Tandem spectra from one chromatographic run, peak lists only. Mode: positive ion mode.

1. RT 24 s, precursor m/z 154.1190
strong (>30%): 154.1195
medium (5-30%): 111.0641 125.0798 136.0720
weak (<5%): 112.0726 125.1035 126.0855 126.0971 136.0447

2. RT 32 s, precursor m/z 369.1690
strong (>30%): 105.0694 369.1704
medium (5-30%): 88.1163 128.9533 164.9528 249.1112 266.9766 301.1405 351.2605
weak (<5%): 69.0414 119.0500 167.0887 167.1169 251.1011 286.9063 287.0940 309.2052 324.3200

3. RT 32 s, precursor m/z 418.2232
strong (>30%): 387.1832 418.2221
medium (5-30%): 105.0698 121.0641 267.1219
weak (<5%): 103.0561 111.0440 119.0470 119.0853 147.0648 217.0508 261.0491 281.0968 369.1721 377.1130 377.1265 377.1569 401.2052

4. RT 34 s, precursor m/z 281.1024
strong (>30%): 149.0232 150.0258 151.0277
medium (5-30%): 119.0490 121.0274 205.0868 206.0884 207.0907
weak (<5%): 84.0848 91.0528 107.0839 122.0296 123.0354 135.0806 151.0531 159.0045 227.1868 263.1597

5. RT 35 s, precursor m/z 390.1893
strong (>30%): 105.0696 106.0732 270.1227 373.2473 373.3250
medium (5-30%): 121.0614 122.0659 128.9545 145.0491 259.1205 268.1192 309.1803 337.1428 348.9793 355.2414 355.2603 373.1423 390.1853

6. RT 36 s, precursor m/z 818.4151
strong (>30%): 415.2125 432.2391 818.4144
medium (5-30%): 119.0852 281.1387 387.1819 404.2076
weak (<5%): 105.0698 135.0800 267.1227 295.1180 397.2015

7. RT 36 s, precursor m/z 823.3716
strong (>30%): 437.1946 823.3712
medium (5-30%): 409.1628

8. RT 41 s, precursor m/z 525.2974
strong (>30%): 111.0913 525.2979
medium (5-30%): 301.1374 301.1523 415.2055
weak (<5%): 111.0552 111.0621 139.0814 139.1207 139.1274 247.1783 247.1960 420.9955 437.1849 438.1884 462.9989 508.2472 508.2886

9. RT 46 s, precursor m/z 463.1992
strong (>30%): 463.1995
medium (5-30%): 59.0625
weak (<5%): 119.0837 120.0864 128.9536 298.9598 301.1567 341.0219 342.0161 380.9626 381.2217 400.9551 418.2256 428.3144 430.0924 444.8743 446.1250 446.2469

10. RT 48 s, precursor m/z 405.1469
strong (>30%): 388.1853
medium (5-30%): 105.0694 106.0739 121.0646 122.0667 267.1206 268.1270 405.1528
weak (<5%): 93.0694 119.0464 129.0495 147.0654 238.9131 301.1376 322.9119 342.9708 370.1752 387.1779

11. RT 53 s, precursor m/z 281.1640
strong (>30%): 149.0224 150.0263 151.0276
medium (5-30%): 206.0891 207.0915 281.1671
weak (<5%): 65.0396 93.0349 94.0406 98.9773 121.0313 122.0321 123.0376 198.0904 203.0453 205.0887 236.9209

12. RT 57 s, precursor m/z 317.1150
strong (>30%): 256.9660 317.1157
medium (5-30%): 214.9522 257.1921 300.2612
weak (<5%): 98.9741 128.9529 210.9868 216.9446 257.9654 274.9773 282.1388 282.2483 298.9454 298.9605 299.1856 300.1907 300.2159

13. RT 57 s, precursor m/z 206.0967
strong (>30%): 149.0182 150.0255 164.9515
medium (5-30%): 104.9935 105.9508 121.0877 146.0193 164.9345 165.0005 171.0598 171.0996 171.1300 188.1092 189.0998 189.1135 192.9549 206.0951
weak (<5%): 119.0948

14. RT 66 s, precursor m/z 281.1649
strong (>30%): 149.0230 150.0258 151.0271 281.1653
medium (5-30%): 206.0886 207.0909
weak (<5%): 57.0718 65.0409 84.0826 93.0330 121.0291 122.0313 123.0359 158.9949 205.0826 205.0978 236.9331 263.1960

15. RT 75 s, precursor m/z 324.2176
strong (>30%): 149.0232 324.2198
medium (5-30%): 131.0670 205.0894 262.9879 279.1626 279.9985 289.2309 307.1745 307.2376
weak (<5%): 89.0653 93.0673 95.0864 115.0760 279.0935 289.2009

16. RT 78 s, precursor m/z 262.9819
strong (>30%): 104.9901 143.0181
medium (5-30%): 98.9745 101.0153 105.0043 123.1150 180.9746 203.0292 203.1030

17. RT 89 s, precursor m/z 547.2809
strong (>30%): 547.2813
medium (5-30%): 59.0616 530.3777
weak (<5%): 89.0616 119.0879 121.0647 133.0856 177.1100 248.2057 269.1428 291.2247 292.2318 336.2626 403.2427 404.2223 404.2408 530.2734 545.5444

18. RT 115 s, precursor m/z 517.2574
strong (>30%): 458.2931 517.2607
medium (5-30%): 104.1072 119.0836 457.2916 515.7043
weak (<5%): 59.0627 105.0718 105.1051 133.0668 229.1243 239.0855 301.1374 307.1011 334.2976 350.9023 397.1638 414.2672

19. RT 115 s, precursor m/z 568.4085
strong (>30%): 510.3564
medium (5-30%): 184.0732 492.3465 568.4099
weak (<5%): 104.1067

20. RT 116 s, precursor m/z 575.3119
strong (>30%): 575.3153
medium (5-30%): 59.0625 149.0220 205.0853 279.1584 280.1619
weak (<5%): 150.0250 206.0873 296.1863 297.2301 451.2143 451.2346 452.2244 453.2204 473.2564 493.3519 532.3375 533.3451

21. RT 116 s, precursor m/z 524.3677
strong (>30%): 198.0884 524.3690
medium (5-30%): 457.2901 473.2637 516.3660
weak (<5%): 86.0969 104.1051 123.1148 139.0113 166.0580 327.2831 458.3041

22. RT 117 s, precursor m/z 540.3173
strong (>30%): 104.1057 540.3215
medium (5-30%): 203.0029 262.1105 433.1910 473.2537 532.3466
weak (<5%): 261.0992 262.0716 473.2905 510.7838 523.4048 523.4290 532.3163

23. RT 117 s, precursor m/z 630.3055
strong (>30%): 630.3097
medium (5-30%): 473.2650 510.3589 514.2442 527.2069 532.3392
weak (<5%): 203.0048 203.0129 262.0773 360.0427 467.1838 473.2905 512.3683 529.3289 532.3718 537.7742 548.2868 548.3298

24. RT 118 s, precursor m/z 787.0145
strong (>30%): 532.3379
medium (5-30%): 473.2633 533.3412 787.0135
weak (<5%): 104.1068 474.2684

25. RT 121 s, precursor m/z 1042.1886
strong (>30%): 532.3391 533.3421 1042.1876
medium (5-30%): 473.2655 474.2689
weak (<5%): 104.1076 524.3715 525.3762 613.4577 614.4579 1039.3639

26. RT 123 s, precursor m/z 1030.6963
strong (>30%): 1019.7009 1030.6909
medium (5-30%): 510.3543 532.3357 1020.7087
weak (<5%): 104.1073 473.2663 511.3584 533.3384 613.4610

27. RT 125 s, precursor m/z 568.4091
strong (>30%): 510.3568
medium (5-30%): 184.0735 492.3449 568.4101
weak (<5%): 104.1077

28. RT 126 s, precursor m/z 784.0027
strong (>30%): 784.0011
medium (5-30%): 104.1075 532.3376 557.1799 621.1238 660.2793 722.2888 724.2448
weak (<5%): 451.2001 492.3283 510.3493 529.3245 533.3414 557.2026 621.1556 722.3476 724.2099 724.2744

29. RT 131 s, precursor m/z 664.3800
strong (>30%): 647.3593 664.3878
medium (5-30%): 295.1173 517.2277 527.3008 535.2358 591.3033
weak (<5%): 105.0693 119.0506 219.1788 253.1304 259.1732 265.1079 267.1768 351.1798 399.1850 407.2511 573.2868

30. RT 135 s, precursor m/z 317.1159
strong (>30%): 256.9639 317.1130
medium (5-30%): 214.9425 258.2524 298.9464
weak (<5%): 59.0633 98.9750 102.1232 128.9550 258.9367 282.2517 299.2161

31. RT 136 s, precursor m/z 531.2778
strong (>30%): 531.2773
medium (5-30%): 119.0854 243.0993 397.2117 411.1723 469.1906
weak (<5%): 117.0658 128.9521 133.0560 133.0675 235.1434 253.1406 263.1205 301.1401 411.1936 425.1703 426.9896 469.1432

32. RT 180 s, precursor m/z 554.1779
strong (>30%): 355.0695 371.1019 554.1747
medium (5-30%): 207.0308 223.0626 266.9988 281.0517 297.0835 519.1361 537.1516
weak (<5%): 73.0477 268.9798 341.0175 415.0372 429.0889 445.1216 537.4316

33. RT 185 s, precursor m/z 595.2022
strong (>30%): 595.2045
medium (5-30%): 59.0622 317.1151
weak (<5%): 128.9505 301.1396 317.2018 386.8522 426.8704 444.9464 445.0253 470.8770 490.9088 532.8627 532.8970 535.1230

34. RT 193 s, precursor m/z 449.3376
strong (>30%): 367.2812
medium (5-30%): 59.0622 104.9919 315.2244 389.2625 449.3372
weak (<5%): 137.0160

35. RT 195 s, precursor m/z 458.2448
strong (>30%): 324.1860 458.2445
medium (5-30%): 205.9950 327.2895 398.2188 440.2351 441.3164
weak (<5%): 125.0199 145.9752 153.0163 157.9743 169.9781 291.2235 301.1518 322.1799 423.2974 423.3137 423.3332

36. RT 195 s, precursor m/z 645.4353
strong (>30%): 301.1414
medium (5-30%): 367.2822 645.4333

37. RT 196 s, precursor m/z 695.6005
strong (>30%): 351.3091 580.5385 695.6010
weak (<5%): 350.3098

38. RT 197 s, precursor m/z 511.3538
strong (>30%): 511.3516
medium (5-30%): 59.0623 293.1929 325.2191 451.2368 451.2743 465.2541 476.2322 494.2372
weak (<5%): 184.0712 233.0722 311.2148 367.2975 377.2238 395.2285 421.2465 493.3427 494.3999

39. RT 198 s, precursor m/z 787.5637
strong (>30%): 443.2667 727.5429 787.5592
medium (5-30%): 309.2098 383.2474 635.4918 653.5042
weak (<5%): 401.2599 475.2892

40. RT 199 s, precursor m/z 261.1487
strong (>30%): 98.9750 99.9795 140.0011 158.9949 160.0026 226.1795
medium (5-30%): 59.0598 141.0057 159.0313 160.0312 160.0399 180.9729 201.0287 201.0632 219.1201 226.1299 243.1318 244.1166

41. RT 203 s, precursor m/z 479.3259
strong (>30%): 88.1127 479.3256
medium (5-30%): 59.0628 89.1150
weak (<5%): 88.0764 310.9428 413.2775

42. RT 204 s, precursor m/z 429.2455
strong (>30%): 59.0620 429.2414
weak (<5%): 88.1160 262.9548 322.9133 322.9362 341.0159 366.9211 366.9333 366.9785 367.0184 380.3417 412.2247

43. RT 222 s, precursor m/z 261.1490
strong (>30%): 54.9890 98.9745 98.9864 99.9769 140.0136 158.9993 159.0310 160.0047 160.0390 201.0613 244.1123
medium (5-30%): 59.0592 97.9891 98.9808 140.9613 159.9931

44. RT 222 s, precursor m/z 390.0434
strong (>30%): 88.1142 149.0195 349.0545 355.0623 355.2118 355.2458 355.2707 373.3126 373.3279
medium (5-30%): 71.0893 121.0289 130.0541 131.0621 301.1431 341.3232 349.0657 355.2876 372.1959

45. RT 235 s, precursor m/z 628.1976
strong (>30%): 355.0690 371.1012 628.1959
medium (5-30%): 223.0625 266.9991 281.0511 297.0815 341.0167 429.0888 445.1208 593.1558 611.1657
weak (<5%): 73.0484 207.0329 241.0714 301.1419 389.1131 413.2666

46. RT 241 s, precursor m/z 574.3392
strong (>30%): 149.0227 205.0858 279.1583
medium (5-30%): 574.3358
weak (<5%): 296.1868

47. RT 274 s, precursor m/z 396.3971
strong (>30%): 59.0621 396.3951
weak (<5%): 295.1976 351.3373

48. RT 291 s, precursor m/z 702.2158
strong (>30%): 355.0700 371.1003 429.0883 445.1203 702.2124
medium (5-30%): 223.0627 266.9990 281.0508 297.0819 341.0178 667.1774
weak (<5%): 207.0319 315.0911 463.1305 503.1104 519.1401 651.1472 685.1859

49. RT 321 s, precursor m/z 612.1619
strong (>30%): 281.0507 297.0821 355.0707 612.1660
medium (5-30%): 207.0328 223.0631 267.0008 299.0624 371.1024 373.0801 595.1375
weak (<5%): 265.0179 356.0764 357.0704 457.0055 475.0045 487.0582 595.0883

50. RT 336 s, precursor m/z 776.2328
strong (>30%): 371.1015 776.2344
medium (5-30%): 281.0519 341.0183 355.0703 429.0894 445.1197 503.1062 741.1982
weak (<5%): 207.0303 221.0843 223.0630 266.9973 297.0839 389.1129 415.0349 519.1419 716.4742

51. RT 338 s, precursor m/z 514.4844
strong (>30%): 88.1117 413.2640 514.4825
medium (5-30%): 301.1429
weak (<5%): 227.1303 236.1637 304.9224 390.8757 432.2737 456.3318 456.3556 461.4471 465.3980 470.9265 479.4563 497.2526 497.3208 497.4085

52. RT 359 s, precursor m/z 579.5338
strong (>30%): 301.1407 579.5327
weak (<5%): 302.1438

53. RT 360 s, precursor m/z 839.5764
strong (>30%): 579.5353
medium (5-30%): 822.5471 839.5729
weak (<5%): 449.3558

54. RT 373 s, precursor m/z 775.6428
strong (>30%): 717.5908
medium (5-30%): 184.0724 775.6451
weak (<5%): 699.5832

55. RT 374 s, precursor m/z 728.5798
strong (>30%): 184.0733 680.4972 717.5903
medium (5-30%): 556.5052 718.5986 728.5762
weak (<5%): 534.5175 557.5120 681.5124

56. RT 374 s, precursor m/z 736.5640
strong (>30%): 736.5668
medium (5-30%): 516.5176 534.5241 707.0349
weak (<5%): 294.2807 469.8058 470.2993 517.5180 535.5446 645.0370 666.4488 670.4474 696.4431 696.4695 707.5441 734.2180

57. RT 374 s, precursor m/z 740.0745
strong (>30%): 556.5075 557.5117 680.5004 681.5051
medium (5-30%): 740.0724
weak (<5%): 146.9819 516.5182 517.5112 535.5331 682.5020 738.2183

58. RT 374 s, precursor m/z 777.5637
strong (>30%): 719.5967
medium (5-30%): 184.0721 718.5936 739.5704 747.5546 777.5660
weak (<5%): 185.0766 186.0793 556.5029 680.4985 681.5052 718.0253 740.5677 748.0579

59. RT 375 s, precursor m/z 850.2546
strong (>30%): 850.2538
medium (5-30%): 281.0509 341.0181 355.0712 371.1018 429.0924 445.1216 815.2154
weak (<5%): 223.0631 266.9989 297.0847 389.1155 415.0370 503.1095 519.1366 577.1273 739.5665 799.2000

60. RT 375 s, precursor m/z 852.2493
strong (>30%): 852.2498
medium (5-30%): 355.0716 356.0712 357.0702 371.1020 373.1002 447.1221 817.2130
weak (<5%): 281.0511 341.0182 372.1035 429.0881 430.0874 431.0906 445.1191 446.1330 505.1086 817.2452

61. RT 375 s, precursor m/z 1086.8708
strong (>30%): 717.5915 739.5690 1086.8726
medium (5-30%): 184.0727 718.5945 740.5761
weak (<5%): 556.5089 680.4976 680.5301 741.5680 1066.7334

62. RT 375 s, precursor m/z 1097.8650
strong (>30%): 739.5726 1097.8667
medium (5-30%): 680.4979 740.5771
weak (<5%): 556.5043 681.5031

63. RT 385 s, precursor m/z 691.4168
strong (>30%): 301.1412 413.2670 691.4183

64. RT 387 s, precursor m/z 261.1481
strong (>30%): 98.9775 141.0082 158.9896 159.0323 201.0267
medium (5-30%): 59.0617 140.0035 158.0061 160.0101 160.1021 201.0581

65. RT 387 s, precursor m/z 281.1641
strong (>30%): 149.0219 150.0266 151.0285 281.1649
medium (5-30%): 206.0909 207.0913
weak (<5%): 57.0702 93.0340 121.0274 122.0327 123.0316 150.9919 205.0857

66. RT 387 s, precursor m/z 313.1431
strong (>30%): 91.0550 149.0224 205.0834 313.1462
weak (<5%): 59.0641 65.0390 105.0277 110.0609 121.0274 150.0274 183.0649 239.0673 263.2322 271.9359 296.2281

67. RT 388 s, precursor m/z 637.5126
strong (>30%): 637.5159
medium (5-30%): 59.0609

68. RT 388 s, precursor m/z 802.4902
strong (>30%): 715.4583 802.5010
medium (5-30%): 445.1985 532.2389 579.5298
weak (<5%): 223.9696 445.2190 463.1949 463.2181

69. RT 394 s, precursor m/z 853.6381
strong (>30%): 579.5364 853.6389
medium (5-30%): 580.5364 793.4975 795.5084 836.5582
weak (<5%): 102.1288 103.0866 327.2872 575.4373 581.5244 581.5544 752.5556 766.5623 790.5255 795.5530 796.5270 836.6124

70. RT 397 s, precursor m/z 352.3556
strong (>30%): 74.0971 352.3580
weak (<5%): 86.0937 88.1134

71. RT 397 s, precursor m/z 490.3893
strong (>30%): 100.1118 490.3900
medium (5-30%): 83.0878
weak (<5%): 100.0805 149.0212 391.2758 394.3949 455.1773

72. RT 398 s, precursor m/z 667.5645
strong (>30%): 667.5635
medium (5-30%): 59.0622
weak (<5%): 277.1686 413.2719

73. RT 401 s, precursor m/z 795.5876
strong (>30%): 579.5343
medium (5-30%): 778.5603 795.5876

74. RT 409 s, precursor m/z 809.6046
strong (>30%): 579.5327 722.4820
medium (5-30%): 721.4772 792.5811
weak (<5%): 451.2148 452.2377 580.5347

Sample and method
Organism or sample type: Mus musculus
Strain: C57BL/6
Material: lipid standards
Run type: standard
Study: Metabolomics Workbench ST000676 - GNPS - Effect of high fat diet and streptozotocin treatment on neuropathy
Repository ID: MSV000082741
